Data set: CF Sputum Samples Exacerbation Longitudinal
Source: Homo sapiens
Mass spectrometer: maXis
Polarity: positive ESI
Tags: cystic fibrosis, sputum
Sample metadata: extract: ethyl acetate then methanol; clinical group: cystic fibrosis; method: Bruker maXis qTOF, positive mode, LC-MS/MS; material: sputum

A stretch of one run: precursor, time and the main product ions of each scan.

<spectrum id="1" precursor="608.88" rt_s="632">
<mz>132.99 135.01 158.97 197.97 200.96 265.97 268.94 270.99 282.32 283.33 285.29 334.91 336.94 362.15 521.58 606.67 606.90 608.55</mz>
<intensity>151 144 157 141 999 229 229 151 303 151 154 159 207 151 173 141 252 194</intensity>
</spectrum>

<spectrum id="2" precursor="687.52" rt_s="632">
<mz>117.09 133.09 158.97 184.11 197.08 200.95 230.93 274.14 293.17 298.92 299.07 327.22 397.24 402.02 434.89 685.45 687.45 687.53</mz>
<intensity>264 222 271 196 196 305 234 211 204 204 200 226 211 196 253 501 219 999</intensity>
</spectrum>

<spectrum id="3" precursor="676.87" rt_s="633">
<mz>90.98 122.10 135.01 158.96 182.05 200.95 226.95 265.96 270.98 335.94 336.93 378.92 404.92 406.94 406.98 470.96 472.91 608.89</mz>
<intensity>207 288 211 215 246 465 999 284 496 234 615 211 830 227 234 219 269 273</intensity>
</spectrum>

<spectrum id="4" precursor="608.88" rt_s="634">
<mz>109.10 123.04 129.99 135.01 158.96 197.98 200.96 202.95 226.96 227.96 230.94 270.98 282.32 284.29 424.85 576.88 605.41 605.94</mz>
<intensity>167 185 148 159 298 290 999 233 429 148 199 409 287 185 156 156 173 497</intensity>
</spectrum>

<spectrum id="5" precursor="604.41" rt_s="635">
<mz>158.96 200.96 226.95 228.94 247.70 249.10 265.97 362.92 401.96 467.30 468.87 473.35 576.83 587.49 602.35 602.43 604.41 604.48</mz>
<intensity>397 355 849 313 307 331 541 337 289 289 313 301 415 301 295 343 999 397</intensity>
</spectrum>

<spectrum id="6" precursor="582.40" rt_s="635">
<mz>226.96 244.00 258.29 265.96 267.29 294.93 308.90 336.94 342.92 362.96 370.67 398.89 400.88 443.95 447.92 466.87 579.51 582.40</mz>
<intensity>645 256 193 201 216 224 201 224 208 244 212 256 228 252 208 295 224 999</intensity>
</spectrum>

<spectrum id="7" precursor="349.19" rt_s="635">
<mz>165.09 182.10 184.57 232.93 249.19 256.09 336.16 347.62 348.81 349.04 349.19 349.29</mz>
<intensity>227 313 59 254 270 265 221 167 70 108 999 308</intensity>
</spectrum>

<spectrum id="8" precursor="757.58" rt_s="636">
<mz>90.98 150.12 184.07 185.08 226.95 239.10 294.94 319.21 320.15 362.94 420.91 489.26 534.86 671.55 754.35 755.46 757.58 757.68</mz>
<intensity>115 133 530 227 344 122 145 122 163 120 135 112 125 130 153 112 999 112</intensity>
</spectrum>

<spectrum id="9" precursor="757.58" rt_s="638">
<mz>129.99 146.98 150.13 184.07 200.95 226.95 365.15 367.14 432.26 472.91 474.33 530.86 571.47 684.26 754.54 755.47 755.54 757.57</mz>
<intensity>170 210 233 782 166 216 186 170 170 176 180 213 233 206 223 173 186 999</intensity>
</spectrum>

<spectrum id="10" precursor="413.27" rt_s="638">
<mz>140.96 150.13 164.94 222.91 299.26 301.13 301.16 340.14 357.17 368.36 369.20 371.18 411.43 413.29 413.37</mz>
<intensity>187 999 261 243 47 210 280 126 290 219 159 131 177 201 159</intensity>
</spectrum>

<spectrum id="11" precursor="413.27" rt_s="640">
<mz>120.96 128.11 129.70 132.08 140.97 150.13 151.13 162.96 172.12 186.19 239.10 266.07 323.87 410.44 413.32</mz>
<intensity>338 330 45 421 436 999 451 428 390 496 195 308 421 390 308</intensity>
</spectrum>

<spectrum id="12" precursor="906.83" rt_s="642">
<mz>60.59 150.13 216.92 226.96 270.99 351.14 362.93 381.30 430.92 431.93 498.90 566.89 575.49 634.90 647.58 704.87 706.47 780.71</mz>
<intensity>213 209 299 556 267 260 317 220 999 274 433 281 206 195 321 184 195 224</intensity>
</spectrum>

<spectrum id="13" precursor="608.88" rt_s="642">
<mz>129.99 135.01 200.95 221.16 230.94 249.11 265.96 270.98 283.26 299.02 309.04 336.93 364.37 454.51 475.32 480.00 524.24 606.40</mz>
<intensity>247 193 999 189 255 270 197 355 281 201 189 536 224 228 197 266 201 239</intensity>
</spectrum>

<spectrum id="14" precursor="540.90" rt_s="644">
<mz>103.01 107.97 129.99 132.99 134.02 135.01 200.95 202.96 226.96 265.97 270.97 282.28 294.94 323.04 438.19 481.34 540.60 541.14</mz>
<intensity>222 178 178 240 229 374 999 166 185 263 181 189 166 163 170 192 204 226</intensity>
</spectrum>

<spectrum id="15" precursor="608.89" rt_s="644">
<mz>135.00 158.96 200.96 201.96 226.95 228.96 249.26 265.97 269.95 270.98 282.32 284.30 284.99 398.90 520.57 521.60 575.36 608.56</mz>
<intensity>321 412 999 232 364 279 291 390 223 660 566 296 223 296 244 343 266 403</intensity>
</spectrum>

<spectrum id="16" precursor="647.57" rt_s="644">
<mz>128.95 129.98 158.96 174.93 200.95 226.96 239.96 242.93 242.95 333.94 379.93 403.26 502.81 563.86 577.43 645.52 645.58 647.57</mz>
<intensity>54 51 51 58 115 92 51 106 55 64 52 53 66 64 70 54 56 999</intensity>
</spectrum>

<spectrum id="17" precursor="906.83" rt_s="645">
<mz>158.96 226.96 283.04 362.93 363.93 368.87 425.27 430.92 498.90 499.90 642.78 654.88 753.75 780.57 793.79 822.60 903.65 904.63</mz>
<intensity>261 601 226 999 222 208 211 959 777 276 226 244 269 247 215 236 229 254</intensity>
</spectrum>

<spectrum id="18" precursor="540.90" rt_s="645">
<mz>135.00 158.97 200.95 201.27 202.99 204.07 268.93 270.99 271.99 282.31 298.92 492.47 493.53 505.33 538.35 539.34 540.88 541.13</mz>
<intensity>607 562 999 203 274 216 225 252 216 279 230 230 266 252 207 207 243 207</intensity>
</spectrum>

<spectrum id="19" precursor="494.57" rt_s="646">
<mz>221.13 231.92 231.96 242.29 242.92 255.14 270.33 271.32 282.32 285.31 286.88 287.94 339.19 350.90 357.15 436.49 494.30 494.57</mz>
<intensity>61 41 37 50 43 43 36 42 82 37 60 65 54 44 48 56 46 999</intensity>
</spectrum>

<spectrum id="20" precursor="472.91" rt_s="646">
<mz>117.06 135.00 150.13 158.97 200.96 226.96 249.16 288.84 339.16 372.18 430.85 432.26 435.09 470.36 471.30 471.34 472.62 473.25</mz>
<intensity>202 470 366 470 653 287 287 300 248 268 294 307 235 379 999 438 261 274</intensity>
</spectrum>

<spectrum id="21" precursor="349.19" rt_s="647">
<mz>69.86 159.11 251.10 276.24 347.18 347.33 349.19 349.25</mz>
<intensity>19 113 129 31 110 154 999 116</intensity>
</spectrum>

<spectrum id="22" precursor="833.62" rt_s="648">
<mz>135.00 211.09 226.96 243.94 264.18 345.19 362.93 440.95 543.15 610.95 647.56 648.57 666.31 683.83 763.55 770.48 830.58 833.62</mz>
<intensity>159 159 451 140 149 165 178 154 154 149 208 162 159 149 146 154 143 999</intensity>
</spectrum>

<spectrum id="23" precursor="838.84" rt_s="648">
<mz>200.95 216.92 226.95 227.96 265.97 294.94 311.11 357.18 362.93 363.95 430.92 431.92 472.91 498.91 566.89 638.86 680.75 835.63</mz>
<intensity>115 105 610 98 96 234 99 94 406 94 999 160 96 181 216 94 94 115</intensity>
</spectrum>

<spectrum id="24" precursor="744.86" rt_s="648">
<mz>184.07 195.10 226.95 265.96 294.93 336.93 362.93 401.92 404.92 469.93 472.90 474.90 474.95 540.88 542.94 547.59 701.49 741.53</mz>
<intensity>294 335 502 531 306 999 554 312 525 739 595 358 404 300 283 318 323 347</intensity>
</spectrum>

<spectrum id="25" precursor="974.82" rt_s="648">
<mz>216.93 226.95 265.97 294.94 302.97 405.27 430.92 432.91 498.90 566.89 634.88 647.55 648.59 752.77 770.51 777.55 845.53 852.76</mz>
<intensity>244 962 268 462 244 244 999 227 450 739 285 363 231 285 256 227 227 256</intensity>
</spectrum>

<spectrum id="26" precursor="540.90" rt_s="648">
<mz>129.99 132.99 135.00 158.97 200.95 226.95 240.27 242.94 281.02 288.90 293.13 296.16 310.93 416.88 452.84 536.63 538.34 538.62</mz>
<intensity>166 141 268 130 999 302 155 155 138 161 141 130 133 127 155 155 144 164</intensity>
</spectrum>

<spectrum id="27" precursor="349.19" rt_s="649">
<mz>138.10 164.94 223.10 347.18 347.25 349.19 349.24</mz>
<intensity>174 252 209 159 143 999 194</intensity>
</spectrum>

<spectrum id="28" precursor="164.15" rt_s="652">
<mz>63.34 93.07 105.07 106.06 108.08 120.08 120.63 133.09 133.29 134.10 135.00 135.11 136.11 137.12 148.11 149.12 150.12 164.15</mz>
<intensity>89 96 92 70 81 235 74 78 81 668 101 999 191 70 163 107 83 176</intensity>
</spectrum>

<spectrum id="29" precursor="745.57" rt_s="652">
<mz>158.97 172.12 184.07 200.96 226.95 265.97 268.97 270.98 336.93 364.93 404.92 446.90 472.90 494.57 675.60 683.49 705.49 745.56</mz>
<intensity>595 185 224 385 579 338 172 257 332 169 180 166 235 172 185 169 257 999</intensity>
</spectrum>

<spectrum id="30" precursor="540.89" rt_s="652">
<mz>129.99 135.01 158.96 197.98 198.99 200.95 226.96 254.28 266.97 283.30 366.90 413.32 430.85 464.50 465.86 483.52 492.55 495.55</mz>
<intensity>252 606 747 461 301 999 562 242 271 349 242 257 242 233 238 247 247 427</intensity>
</spectrum>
